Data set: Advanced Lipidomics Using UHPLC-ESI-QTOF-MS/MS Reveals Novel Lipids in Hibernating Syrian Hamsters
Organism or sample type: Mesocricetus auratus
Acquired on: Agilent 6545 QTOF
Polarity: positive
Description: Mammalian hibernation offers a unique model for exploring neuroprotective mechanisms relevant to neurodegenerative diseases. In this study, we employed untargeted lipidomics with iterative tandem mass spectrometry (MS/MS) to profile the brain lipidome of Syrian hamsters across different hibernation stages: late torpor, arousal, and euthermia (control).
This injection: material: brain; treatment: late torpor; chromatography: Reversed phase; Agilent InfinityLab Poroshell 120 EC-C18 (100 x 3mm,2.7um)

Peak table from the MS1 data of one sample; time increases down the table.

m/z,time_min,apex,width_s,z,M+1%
109.102,0.91,6.2e2,14,-,-
116.144,0.91,5.2e2,22,-,-
320.975,0.91,4.9e2,11,-,-
189.133,0.91,4.8e2,21,-,-
161.129,0.91,4.7e2,16,-,-
127.039,0.92,6.4e2,27,-,-
250.179,0.92,6.1e2,7,-,-
295.210,0.92,4.8e2,15,-,-
485.358,0.94,6.0e2,4,-,-
222.889,0.94,4.9e2,14,-,-
257.952,0.94,4.5e2,14,-,-
418.243,0.96,2.9e3,3,-,-
459.271,0.96,2.6e3,3,-,-
202.216,0.96,6.1e2,13,-,-
462.289,0.96,4.8e2,91,-,-
138.054,0.97,5.6e2,14,-,-
130.097,0.97,5.2e2,11,-,-
141.113,0.97,4.8e2,22,-,-
250.143,0.99,1.0e3,16,-,-
267.172,1.01,1.8e3,3,-,-
176.123,1.01,1.2e3,32,-,-
325.228,1.01,7.9e2,27,-,-
203.140,1.01,6.0e2,17,-,-
385.300,1.01,4.9e2,26,-,-
618.348,1.02,2.1e3,4,-,-
199.990,1.04,1.0e3,32,-,-
334.224,1.04,5.0e2,15,-,-
400.292,1.07,7.3e2,58,-,-
184.073,1.09,3.1e3,57,-,-
281.139,1.09,2.3e3,4,-,-
460.270,1.09,2.0e3,4,-,-
135.081,1.09,1.8e3,4,-,-
574.337,1.09,1.1e3,4,-,-
562.337,1.09,9.4e2,4,-,-
560.321,1.09,9.3e2,4,-,-
133.084,1.09,9.0e2,16,-,-
107.086,1.09,7.1e2,16,-,-
437.193,1.09,6.5e2,7,-,-
453.166,1.09,5.3e2,8,-,-
159.032,1.11,4.9e2,20,-,-
